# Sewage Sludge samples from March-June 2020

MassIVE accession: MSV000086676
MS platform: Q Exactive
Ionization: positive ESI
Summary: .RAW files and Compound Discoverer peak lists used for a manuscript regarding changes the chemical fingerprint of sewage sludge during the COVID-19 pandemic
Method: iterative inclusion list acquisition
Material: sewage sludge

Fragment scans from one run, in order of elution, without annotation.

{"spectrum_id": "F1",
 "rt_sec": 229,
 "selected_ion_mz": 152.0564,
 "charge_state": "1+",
 "mz_values": [89.0847, 107.9602, 152.0565],
 "intensity_values": [4, 13, 100]}

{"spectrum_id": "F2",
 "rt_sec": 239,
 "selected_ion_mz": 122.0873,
 "mz_values": [55.0443, 92.0129, 105.0612, 116.9663, 122.0876],
 "intensity_values": [2, 4, 18, 18, 100]}

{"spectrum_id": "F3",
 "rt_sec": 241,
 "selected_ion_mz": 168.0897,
 "mz_values": [103.0545, 104.0577, 105.0613, 120.0808, 121.0842, 122.0876, 131.0493, 133.0555, 151.0654, 168.0915],
 "intensity_values": [4, 1, 2, 100, 22, 77, 2, 4, 3, 8]}

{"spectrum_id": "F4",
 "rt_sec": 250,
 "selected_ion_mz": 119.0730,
 "mz_values": [57.0345, 90.8623, 91.0545, 105.9956, 119.0733],
 "intensity_values": [7, 7, 13, 8, 100]}

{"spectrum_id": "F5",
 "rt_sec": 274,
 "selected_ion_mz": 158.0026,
 "mz_values": [55.0187, 78.9979, 90.9483, 97.0081, 98.0602, 106.9922, 125.0024, 158.0022],
 "intensity_values": [3, 3, 3, 27, 4, 14, 100, 4]}

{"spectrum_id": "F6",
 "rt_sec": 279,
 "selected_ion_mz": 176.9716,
 "mz_values": [132.0444, 132.0810, 160.0753, 168.8573, 170.1311],
 "intensity_values": [7, 12, 100, 6, 7]}

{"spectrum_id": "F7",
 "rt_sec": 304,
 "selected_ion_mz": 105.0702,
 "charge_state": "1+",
 "mz_values": [53.0395, 79.0548, 95.0496, 103.0546, 105.0701],
 "intensity_values": [1, 18, 8, 12, 100]}

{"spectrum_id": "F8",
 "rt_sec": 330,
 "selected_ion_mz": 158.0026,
 "mz_values": [78.9976, 97.0079, 106.9921, 125.0024],
 "intensity_values": [4, 31, 17, 100]}

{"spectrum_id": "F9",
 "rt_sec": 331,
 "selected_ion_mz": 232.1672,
 "mz_values": [55.0551, 56.0584, 72.0815, 73.0848, 86.0970, 87.1002, 118.0866, 119.0899, 132.1017, 133.1052, 186.1682],
 "intensity_values": [6, 4, 100, 52, 58, 42, 2, 1, 4, 6, 6]}

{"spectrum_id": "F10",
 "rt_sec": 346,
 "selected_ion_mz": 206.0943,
 "mz_values": [118.0656, 119.0686, 131.0684, 132.0807, 133.0841, 144.0799, 145.0840, 146.0598, 147.0632, 160.0950, 171.0631, 188.0703, 189.0736],
 "intensity_values": [3, 6, 1, 1, 4, 1, 11, 15, 53, 8, 5, 3, 100]}

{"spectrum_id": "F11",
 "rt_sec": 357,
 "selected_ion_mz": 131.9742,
 "mz_values": [59.9475, 62.9299, 69.0706, 72.0813, 86.0969, 90.9037, 90.9482, 103.0232, 107.9513, 108.9139, 115.0229, 121.9661, 122.0189, 126.9243, 129.0203],
 "intensity_values": [3, 4, 3, 3, 100, 29, 6, 3, 3, 6, 4, 9, 4, 6, 3]}

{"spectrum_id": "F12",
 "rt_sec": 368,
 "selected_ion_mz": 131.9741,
 "mz_values": [53.9830, 60.0483, 62.9298, 62.9595, 69.0706, 72.9376, 78.0364, 86.0969, 90.9036, 90.9479, 108.9143, 108.9581, 113.9635, 121.9665, 122.0192, 125.9606, 126.9246, 131.9738],
 "intensity_values": [3, 2, 7, 2, 4, 5, 2, 100, 28, 5, 4, 3, 5, 4, 3, 4, 8, 5]}

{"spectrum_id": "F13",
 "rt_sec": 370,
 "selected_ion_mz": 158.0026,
 "mz_values": [75.0736, 78.9978, 97.0080, 106.9922, 125.0024],
 "intensity_values": [3, 4, 32, 15, 100]}

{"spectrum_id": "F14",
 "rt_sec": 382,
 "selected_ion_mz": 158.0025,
 "mz_values": [81.9972, 92.0439, 97.0080, 106.9921, 125.0025],
 "intensity_values": [3, 3, 29, 13, 100]}

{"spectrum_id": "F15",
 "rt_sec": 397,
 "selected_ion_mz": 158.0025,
 "mz_values": [97.0080, 106.9921, 125.0024],
 "intensity_values": [30, 13, 100]}

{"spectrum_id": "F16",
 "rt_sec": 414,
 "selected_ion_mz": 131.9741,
 "mz_values": [62.9297, 72.0812, 72.9377, 74.0952, 86.0969, 90.9037, 108.9140, 121.9661, 122.0194, 126.9241, 131.9739],
 "intensity_values": [12, 3, 8, 3, 100, 38, 6, 15, 7, 8, 7]}

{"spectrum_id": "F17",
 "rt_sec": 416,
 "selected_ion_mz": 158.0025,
 "mz_values": [97.0079, 106.9922, 125.0025],
 "intensity_values": [38, 10, 100]}

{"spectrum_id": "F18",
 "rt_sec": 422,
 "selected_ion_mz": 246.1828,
 "mz_values": [69.0706, 70.0740, 86.0969, 87.1002, 132.1019, 133.1055, 200.1837],
 "intensity_values": [6, 4, 100, 65, 2, 3, 2]}

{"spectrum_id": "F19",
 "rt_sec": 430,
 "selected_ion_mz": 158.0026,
 "mz_values": [52.9955, 69.9464, 78.9979, 81.0783, 97.0080, 106.9922, 125.0024, 135.0866],
 "intensity_values": [3, 3, 4, 3, 28, 19, 100, 3]}

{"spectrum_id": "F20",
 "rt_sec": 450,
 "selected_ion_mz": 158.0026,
 "mz_values": [58.0377, 74.0409, 92.0140, 97.0080, 106.9922, 125.0025],
 "intensity_values": [3, 4, 4, 35, 19, 100]}

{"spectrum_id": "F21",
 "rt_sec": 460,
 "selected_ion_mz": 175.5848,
 "mz_values": [70.0658, 98.0969, 116.0060, 153.0836, 170.1317],
 "intensity_values": [25, 70, 25, 100, 38]}

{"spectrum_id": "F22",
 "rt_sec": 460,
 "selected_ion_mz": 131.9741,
 "mz_values": [55.9356, 62.9298, 72.0816, 85.9481, 86.0970, 90.9037, 99.0032, 108.9140, 108.9590, 121.9661, 122.0195, 126.9245],
 "intensity_values": [3, 6, 4, 3, 100, 32, 3, 5, 4, 6, 6, 7]}

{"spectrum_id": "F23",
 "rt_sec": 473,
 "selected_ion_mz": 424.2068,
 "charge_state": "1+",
 "mz_values": [86.0970, 92.0124, 105.0618, 119.8569, 128.0856, 243.1335, 271.0294, 295.1641, 362.9314, 374.0424, 398.3550],
 "intensity_values": [100, 7, 7, 5, 6, 12, 8, 13, 8, 8, 7]}

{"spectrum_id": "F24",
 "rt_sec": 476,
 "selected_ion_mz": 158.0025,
 "mz_values": [97.0079, 99.1247, 106.9922, 125.0024, 134.8332],
 "intensity_values": [34, 3, 17, 100, 3]}

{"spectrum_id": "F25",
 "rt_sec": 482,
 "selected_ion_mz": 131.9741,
 "mz_values": [56.9846, 62.9299, 86.0969, 90.9036, 90.9484, 92.0112, 99.0040, 108.9140, 108.9588, 115.0392, 121.9659, 122.0194, 125.9607, 126.9244, 131.9741],
 "intensity_values": [3, 5, 100, 29, 6, 7, 4, 9, 5, 3, 7, 5, 4, 10, 5]}

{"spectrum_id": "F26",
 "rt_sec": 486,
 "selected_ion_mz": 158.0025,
 "mz_values": [78.9979, 92.0124, 97.0079, 106.9920, 125.0025, 145.1490],
 "intensity_values": [2, 3, 29, 12, 100, 3]}

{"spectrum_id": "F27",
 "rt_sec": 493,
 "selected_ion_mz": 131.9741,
 "mz_values": [62.0100, 62.9298, 72.0815, 72.9376, 86.0970, 90.9037, 90.9483, 99.0039, 108.9142, 108.9585, 121.9658, 122.0192, 126.9245, 131.9738],
 "intensity_values": [3, 6, 7, 7, 100, 44, 4, 4, 7, 6, 6, 10, 12, 5]}

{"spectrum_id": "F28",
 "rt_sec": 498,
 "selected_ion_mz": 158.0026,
 "mz_values": [54.0396, 55.0114, 97.0079, 106.9924, 125.0025],
 "intensity_values": [2, 2, 29, 19, 100]}

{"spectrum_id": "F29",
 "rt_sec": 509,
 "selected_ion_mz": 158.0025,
 "mz_values": [69.0706, 92.0121, 97.0081, 97.0651, 97.1013, 106.9923, 125.0025, 125.9550, 140.8630, 158.0020],
 "intensity_values": [4, 5, 31, 13, 5, 18, 100, 4, 3, 3]}

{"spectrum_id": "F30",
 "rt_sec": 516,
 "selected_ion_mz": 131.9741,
 "mz_values": [51.9523, 62.9297, 63.9303, 65.0190, 69.0708, 72.9377, 86.0970, 89.9385, 90.9037, 92.0104, 97.0099, 108.9136, 113.9641, 121.9661, 122.0192, 126.9242, 129.1324],
 "intensity_values": [4, 14, 4, 4, 5, 6, 100, 4, 43, 5, 9, 7, 5, 13, 11, 13, 4]}

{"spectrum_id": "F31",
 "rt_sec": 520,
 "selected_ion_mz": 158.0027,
 "mz_values": [88.0659, 92.0127, 97.0080, 106.9922, 125.0025],
 "intensity_values": [3, 4, 32, 11, 100]}

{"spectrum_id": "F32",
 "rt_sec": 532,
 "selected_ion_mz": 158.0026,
 "mz_values": [92.0144, 97.0080, 106.9925, 125.0025],
 "intensity_values": [3, 35, 15, 100]}

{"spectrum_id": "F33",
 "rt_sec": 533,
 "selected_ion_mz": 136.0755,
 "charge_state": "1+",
 "mz_values": [91.0547, 136.0756],
 "intensity_values": [100, 37]}

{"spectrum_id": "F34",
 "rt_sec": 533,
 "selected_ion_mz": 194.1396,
 "mz_values": [92.0105, 125.9515, 133.9266, 135.0439, 149.0596, 159.0676, 167.9681, 188.9244, 194.1399],
 "intensity_values": [3, 2, 2, 12, 4, 3, 5, 10, 100]}

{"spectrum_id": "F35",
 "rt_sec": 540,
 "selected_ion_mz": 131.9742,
 "mz_values": [62.9298, 72.9377, 86.0970, 90.9038, 90.9482, 98.0072, 103.8565, 108.9140, 121.9660, 122.0189, 126.9244, 131.9742],
 "intensity_values": [11, 6, 100, 45, 7, 5, 4, 11, 6, 13, 9, 4]}

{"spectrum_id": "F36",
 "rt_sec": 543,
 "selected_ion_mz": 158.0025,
 "mz_values": [92.0123, 97.0081, 106.9923, 125.0025],
 "intensity_values": [3, 44, 12, 100]}

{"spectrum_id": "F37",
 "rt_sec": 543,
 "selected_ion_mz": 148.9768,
 "mz_values": [52.9456, 65.0392, 67.0798, 121.0287, 121.8481, 121.9666, 125.0502, 138.1462, 144.1910],
 "intensity_values": [17, 21, 15, 100, 18, 28, 16, 19, 18]}

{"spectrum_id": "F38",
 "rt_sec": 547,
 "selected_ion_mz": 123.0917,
 "mz_values": [53.0395, 67.0550, 72.9378, 90.9481, 95.0495, 105.0451, 108.9586, 113.9639, 123.0917],
 "intensity_values": [1, 1, 5, 6, 100, 3, 4, 1, 13]}

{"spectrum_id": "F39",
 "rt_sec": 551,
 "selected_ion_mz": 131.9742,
 "mz_values": [62.9298, 72.0817, 72.9379, 86.0970, 90.9037, 90.9479, 92.0133, 99.0040, 108.9142, 121.9662, 122.0198, 126.9248, 131.9742],
 "intensity_values": [6, 4, 3, 100, 39, 4, 4, 8, 9, 12, 8, 10, 6]}

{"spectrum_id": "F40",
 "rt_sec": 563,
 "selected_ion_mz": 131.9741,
 "mz_values": [50.0014, 53.9414, 62.9298, 72.0816, 72.9380, 86.0970, 90.9037, 90.9479, 97.0084, 99.0036, 108.9141, 121.9661, 122.0194, 126.9244],
 "intensity_values": [4, 4, 13, 5, 5, 100, 55, 5, 4, 9, 6, 14, 12, 12]}

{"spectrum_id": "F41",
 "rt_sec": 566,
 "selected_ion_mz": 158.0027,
 "mz_values": [97.0080, 101.0338, 106.9920, 125.0025],
 "intensity_values": [34, 3, 16, 100]}

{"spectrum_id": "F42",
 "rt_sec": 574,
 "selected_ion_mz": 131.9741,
 "mz_values": [62.9298, 69.0706, 72.9379, 86.0969, 90.9037, 90.9481, 92.0137, 97.0096, 108.9144, 108.9587, 121.9662, 122.0193, 126.9244, 131.9742],
 "intensity_values": [12, 5, 5, 100, 43, 11, 6, 6, 6, 7, 17, 12, 9, 6]}

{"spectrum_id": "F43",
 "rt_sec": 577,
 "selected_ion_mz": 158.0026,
 "mz_values": [50.9505, 97.0079, 106.9923, 125.0025],
 "intensity_values": [3, 27, 16, 100]}

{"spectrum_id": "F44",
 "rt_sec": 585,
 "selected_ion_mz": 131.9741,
 "mz_values": [62.9298, 72.0815, 72.9377, 86.0970, 90.9036, 90.9482, 92.0140, 102.9321, 108.9141, 121.9662, 122.0190, 126.9244, 131.9745],
 "intensity_values": [12, 4, 4, 100, 35, 5, 3, 3, 7, 10, 7, 12, 4]}

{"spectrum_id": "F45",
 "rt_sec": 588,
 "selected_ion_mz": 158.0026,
 "mz_values": [56.0550, 97.0080, 106.9924, 125.0025, 152.9968],
 "intensity_values": [3, 36, 16, 100, 3]}

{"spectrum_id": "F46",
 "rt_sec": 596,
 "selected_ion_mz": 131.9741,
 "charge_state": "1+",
 "mz_values": [62.9298, 69.0707, 72.9378, 85.9427, 86.0969, 90.9037, 90.9480, 99.0035, 108.9139, 113.0220, 113.9639, 121.9662, 122.0193, 126.9244, 131.9742],
 "intensity_values": [12, 5, 7, 4, 100, 63, 9, 9, 8, 4, 5, 15, 10, 12, 6]}

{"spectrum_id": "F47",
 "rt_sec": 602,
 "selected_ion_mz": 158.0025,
 "mz_values": [61.9363, 92.0123, 97.0079, 98.0605, 106.9858, 106.9923, 125.0025, 126.9041],
 "intensity_values": [2, 4, 30, 7, 3, 15, 100, 3]}

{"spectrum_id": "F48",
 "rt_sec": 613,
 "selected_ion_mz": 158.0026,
 "mz_values": [55.9197, 67.9335, 92.0127, 97.0079, 106.9922, 125.0025],
 "intensity_values": [2, 3, 4, 32, 10, 100]}

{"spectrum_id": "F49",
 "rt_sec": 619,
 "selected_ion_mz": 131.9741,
 "mz_values": [62.9298, 64.9478, 72.9379, 86.0969, 88.0047, 90.9037, 90.9483, 97.0098, 98.0078, 99.0031, 108.9140, 108.9581, 113.9640, 121.9663, 122.0191, 126.9244, 131.9740],
 "intensity_values": [15, 4, 5, 100, 8, 67, 5, 13, 8, 5, 17, 9, 7, 14, 13, 21, 10]}

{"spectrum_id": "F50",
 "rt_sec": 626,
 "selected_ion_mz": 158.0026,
 "mz_values": [56.0585, 81.8801, 84.0895, 97.0079, 106.9921, 125.0025],
 "intensity_values": [3, 2, 5, 34, 16, 100]}

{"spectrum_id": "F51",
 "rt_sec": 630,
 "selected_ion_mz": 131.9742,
 "mz_values": [61.9112, 62.9298, 72.0817, 72.9377, 86.0970, 90.9037, 90.9483, 97.0099, 98.0077, 99.0036, 108.9141, 121.9662, 122.0191, 126.9242],
 "intensity_values": [4, 13, 6, 5, 100, 54, 6, 17, 9, 4, 10, 15, 13, 13]}

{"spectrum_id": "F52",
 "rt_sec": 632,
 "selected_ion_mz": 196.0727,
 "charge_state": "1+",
 "mz_values": [72.9246, 111.8783, 130.1670, 137.0594, 170.1924, 196.0726],
 "intensity_values": [6, 7, 6, 100, 8, 27]}

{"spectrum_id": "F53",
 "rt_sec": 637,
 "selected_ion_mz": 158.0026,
 "mz_values": [75.6192, 75.8691, 80.7662, 82.4978, 82.6341, 97.0079, 106.9921, 125.0025],
 "intensity_values": [4, 3, 3, 4, 3, 38, 19, 100]}

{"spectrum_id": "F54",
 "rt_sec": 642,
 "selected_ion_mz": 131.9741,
 "mz_values": [62.9298, 66.9994, 86.0970, 90.9037, 90.9480, 98.0075, 99.0031, 108.9142, 113.9636, 121.9661, 122.0189, 126.9244, 131.9739],
 "intensity_values": [13, 5, 100, 73, 6, 8, 6, 15, 6, 15, 17, 17, 10]}

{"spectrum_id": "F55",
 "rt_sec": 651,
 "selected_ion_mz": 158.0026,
 "mz_values": [78.9980, 97.0080, 106.9920, 125.0024],
 "intensity_values": [3, 27, 17, 100]}

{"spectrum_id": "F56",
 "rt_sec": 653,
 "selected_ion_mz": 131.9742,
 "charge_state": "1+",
 "mz_values": [62.9298, 72.0816, 86.0970, 88.0046, 89.0024, 90.9037, 90.9483, 97.0099, 98.0076, 99.0035, 108.9140, 121.9660, 122.0193, 126.9245, 126.9612],
 "intensity_values": [8, 4, 100, 15, 7, 48, 5, 19, 13, 7, 12, 12, 11, 17, 4]}

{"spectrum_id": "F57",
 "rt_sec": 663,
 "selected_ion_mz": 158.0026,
 "mz_values": [62.9761, 97.0080, 106.9921, 119.0729, 125.0025, 148.0190],
 "intensity_values": [3, 35, 22, 3, 100, 3]}

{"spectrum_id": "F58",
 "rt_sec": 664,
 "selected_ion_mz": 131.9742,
 "mz_values": [56.9947, 62.9298, 72.0815, 86.0970, 88.0049, 90.9037, 90.9482, 97.0100, 106.0155, 108.9140, 113.9638, 114.8734, 121.9663, 122.0190, 126.9244, 131.9742],
 "intensity_values": [3, 15, 6, 100, 5, 60, 10, 15, 5, 15, 6, 4, 17, 10, 12, 5]}

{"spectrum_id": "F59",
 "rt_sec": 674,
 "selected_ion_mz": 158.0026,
 "mz_values": [59.0361, 78.9980, 97.0081, 106.9921, 125.0025, 158.0020],
 "intensity_values": [2, 3, 37, 14, 100, 3]}

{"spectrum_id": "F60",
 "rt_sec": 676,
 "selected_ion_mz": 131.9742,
 "mz_values": [56.9636, 62.9298, 72.0817, 72.9379, 86.0970, 90.9037, 90.9483, 97.0099, 99.0033, 108.9141, 115.1235, 121.9661, 122.0195, 125.9608, 126.9245],
 "intensity_values": [4, 16, 4, 8, 100, 60, 7, 7, 8, 13, 4, 13, 14, 6, 15]}

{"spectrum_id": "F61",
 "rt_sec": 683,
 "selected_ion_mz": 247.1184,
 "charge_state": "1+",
 "mz_values": [126.0697, 156.1770, 159.0916, 170.1264, 170.1899, 171.0188, 187.0862, 204.1123, 230.0916],
 "intensity_values": [4, 4, 13, 5, 4, 5, 100, 12, 21]}

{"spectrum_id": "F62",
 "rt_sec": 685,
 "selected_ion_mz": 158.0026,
 "mz_values": [97.0080, 106.9923, 125.0024],
 "intensity_values": [31, 19, 100]}

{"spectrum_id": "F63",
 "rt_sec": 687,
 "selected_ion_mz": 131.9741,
 "mz_values": [62.9299, 72.9377, 86.0970, 90.9037, 90.9482, 97.0102, 99.0035, 108.9139, 121.9661, 122.0194, 126.9242, 131.9742],
 "intensity_values": [10, 8, 100, 50, 6, 5, 6, 10, 8, 15, 21, 9]}
